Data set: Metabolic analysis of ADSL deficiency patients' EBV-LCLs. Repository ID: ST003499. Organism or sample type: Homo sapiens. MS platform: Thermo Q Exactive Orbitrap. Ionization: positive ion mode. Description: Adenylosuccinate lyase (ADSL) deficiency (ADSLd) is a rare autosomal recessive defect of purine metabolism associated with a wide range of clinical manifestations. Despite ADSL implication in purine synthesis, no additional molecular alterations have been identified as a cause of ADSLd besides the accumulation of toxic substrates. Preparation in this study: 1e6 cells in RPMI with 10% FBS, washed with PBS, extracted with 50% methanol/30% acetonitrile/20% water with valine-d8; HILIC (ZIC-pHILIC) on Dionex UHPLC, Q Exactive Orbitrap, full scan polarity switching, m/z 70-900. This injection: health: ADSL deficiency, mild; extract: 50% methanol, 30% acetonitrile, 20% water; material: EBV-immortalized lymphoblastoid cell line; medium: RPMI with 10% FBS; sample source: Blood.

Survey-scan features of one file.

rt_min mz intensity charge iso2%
17.64 167.081 1.0e5 - -
17.64 162.076 9.3e4 - -
17.66 827.921 1.3e5 - -
17.66 212.109 8.2e4 - -
17.66 237.148 7.6e4 - -
17.68 250.051 5.7e5 - -
17.70 212.128 9.9e4 - -
17.70 140.071 7.5e4 - -
17.74 374.858 1.3e5 - -
17.74 167.082 8.5e4 - -
17.78 828.256 9.5e4 - -
17.81 414.850 1.0e5 - -
17.83 98.984 4.2e5 - -
17.85 710.364 8.8e4 - -
17.85 235.169 7.2e4 - -
17.93 105.042 7.3e5 - -
17.97 179.010 8.4e4 - -
17.97 183.975 7.4e4 - -
17.97 301.141 7.4e4 - -
18.02 167.079 9.5e4 - -
18.02 352.984 9.1e4 - -
18.04 128.969 3.6e5 - -
18.04 140.068 1.7e5 - -
18.04 310.207 1.7e5 - -
18.04 243.120 8.8e4 - -
18.06 348.990 2.4e5 - -
18.06 152.948 1.8e5 - -
18.06 96.957 1.5e5 - -
18.06 229.141 1.4e5 - -
18.06 257.136 9.3e4 - -
18.06 758.819 9.0e4 - -
18.06 658.774 7.9e4 - -
18.08 350.987 2.2e5 - -
18.08 256.059 2.2e5 - -
18.08 168.938 1.3e5 - -
18.08 420.867 1.3e5 - -
18.08 128.978 1.1e5 - -
18.08 234.929 1.1e5 - -
18.08 349.183 9.5e4 - -
18.08 811.801 8.4e4 - -
18.08 171.099 8.4e4 - -
18.08 296.052 8.2e4 - -
18.10 202.922 8.6e5 - -
18.10 632.847 6.9e5 1 -
18.10 570.847 5.6e5 - -
18.10 212.033 5.4e5 - -
18.10 716.829 4.4e5 - -
18.10 694.848 4.3e5 1 -
18.10 239.089 4.3e5 - -
18.10 508.847 4.0e5 - -
18.10 314.903 3.9e5 - -
18.10 654.829 3.6e5 - -
18.10 173.078 2.5e5 - -
18.10 185.115 2.5e5 - -
18.10 592.829 2.4e5 - -
18.10 552.811 2.2e5 - -
18.10 186.944 2.2e5 - -
18.10 698.793 1.6e5 - -
18.10 166.975 1.5e5 - -
18.10 822.793 1.4e5 - -
18.10 242.914 1.3e5 - -
18.10 120.972 1.2e5 - -
18.10 614.811 1.0e5 - -
18.10 862.811 8.6e4 - -
18.10 201.110 8.4e4 - -
18.10 437.236 8.4e4 - -
18.12 548.865 9.3e5 1 -
18.12 446.846 7.4e5 - -
18.12 610.865 5.6e5 - -
18.12 169.980 5.6e5 - -
18.12 358.893 5.1e5 - -
18.12 268.893 4.3e5 - -
18.12 137.984 4.2e5 - -
18.12 209.973 3.3e5 - -
18.12 104.008 3.1e5 - -
18.12 486.839 3.0e5 - -
18.12 800.812 3.0e5 - -
18.12 308.886 2.5e5 - -
18.12 226.937 1.9e5 - -
18.12 738.812 1.8e5 - -
18.12 530.829 1.8e5 - -
18.12 884.794 1.8e5 - -
18.12 676.811 1.6e5 - -
18.12 102.974 1.4e5 - -
18.12 292.908 1.3e5 - -
18.12 636.792 1.1e5 - -
18.12 206.943 1.1e5 - -
18.12 253.962 8.2e4 - -
18.12 252.025 7.9e4 - -
18.12 199.094 7.8e4 - -
18.14 442.901 5.3e5 - -
18.14 147.998 4.4e5 - -
18.14 203.956 3.4e5 - -
18.14 157.083 2.4e5 - -
18.14 778.830 2.1e5 - -
18.14 186.957 1.9e5 - -
18.14 261.131 1.3e5 - -
18.14 354.895 1.3e5 - -
18.14 393.209 1.1e5 - -
18.14 398.885 1.0e5 - -
18.14 142.967 7.8e4 - -
18.16 128.957 5.7e5 - -
18.16 215.125 5.5e5 - -
18.16 128.967 3.2e5 - -
18.16 136.950 3.1e5 - -
18.16 98.984 2.9e5 - -
18.16 128.993 2.2e5 - -
18.16 128.941 1.9e5 - -
18.16 186.912 1.7e5 - -
18.16 305.157 1.4e5 - -
18.16 128.964 1.3e5 - -
18.16 440.839 1.3e5 - -
18.16 213.109 1.1e5 - -
18.16 253.932 8.7e4 - -
18.16 350.230 8.6e4 - -
18.18 128.939 4.7e5 - -
18.18 162.929 3.5e5 - -
18.18 480.857 2.2e5 - -
18.18 502.839 1.4e5 - -
18.18 228.007 1.4e5 - -
18.18 180.964 1.4e5 - -
18.18 168.954 1.3e5 - -
18.18 84.911 1.2e5 - -
18.18 648.821 1.2e5 - -
18.18 710.821 1.1e5 - -
18.18 462.820 1.0e5 - -
18.18 227.125 9.9e4 - -
18.18 122.006 9.4e4 - -
18.18 732.803 8.0e4 - -
18.18 129.052 7.7e4 - -
18.18 177.976 7.6e4 - -
18.21 542.857 2.8e5 - -
18.21 273.167 2.7e5 - -
18.21 418.857 2.6e5 - -
18.21 140.972 2.3e5 - -
18.21 396.848 2.1e5 - -
18.21 128.914 1.6e5 - -
18.21 128.935 1.2e5 - -
18.21 374.892 1.1e5 - -
18.21 626.839 1.1e5 - -
18.23 312.892 7.5e5 - -
18.23 334.874 7.3e5 - -
18.23 268.902 5.2e5 - -
18.23 396.875 4.5e5 - -
18.23 356.856 3.9e5 - -
18.23 224.912 3.3e5 - -
18.23 564.839 2.0e5 - -
18.23 458.875 1.1e5 - -
18.23 292.882 8.4e4 - -
18.23 586.820 8.1e4 - -
18.27 228.910 3.5e5 - -
18.27 186.918 2.7e5 - -
18.27 558.831 1.1e5 - -
18.27 496.831 8.4e4 - -
18.27 580.813 8.4e4 - -
18.29 306.858 3.8e5 - -
18.29 372.830 1.4e5 - -
18.29 290.910 1.3e5 - -
18.31 328.866 3.1e5 - -
18.31 350.848 2.6e5 - -
18.31 218.896 2.0e5 - -
18.31 284.876 1.4e5 - -
18.33 98.984 3.3e5 - -
18.33 268.864 1.8e5 - -
18.33 412.848 1.6e5 - -
18.33 180.904 1.2e5 - -
18.35 202.892 2.5e5 - -
18.35 322.832 2.3e5 - -
18.35 244.884 2.0e5 - -
18.35 366.822 1.6e5 - -
18.35 428.822 1.3e5 - -
18.35 219.930 1.3e5 - -
18.35 574.805 9.9e4 - -
18.35 300.841 8.7e4 - -
18.38 282.839 7.2e5 - -
18.38 122.946 2.9e5 - -
18.38 344.840 2.4e5 - -
18.38 80.954 2.0e5 - -
18.38 178.903 1.6e5 - -
18.38 158.922 8.4e4 - -
18.38 164.898 8.0e4 - -
18.40 218.866 1.9e5 - -
18.40 284.838 1.6e5 - -
18.40 300.811 1.2e5 - -
18.40 590.779 8.7e4 - -
18.40 306.884 7.8e4 - -
18.40 156.945 7.3e4 - -
18.42 216.868 9.0e5 - -
18.42 325.177 7.5e5 1 6
18.42 298.813 3.8e5 - -
18.42 260.857 3.0e5 - -
18.42 138.919 2.3e5 - -
18.42 360.814 1.8e5 - -
18.42 234.870 1.7e5 - -
18.42 276.831 1.7e5 - -
18.42 79.990 1.7e5 - -
18.42 382.796 1.2e5 - -
18.42 231.099 1.1e5 - -
18.42 322.858 1.0e5 - -
18.42 180.871 8.8e4 - -
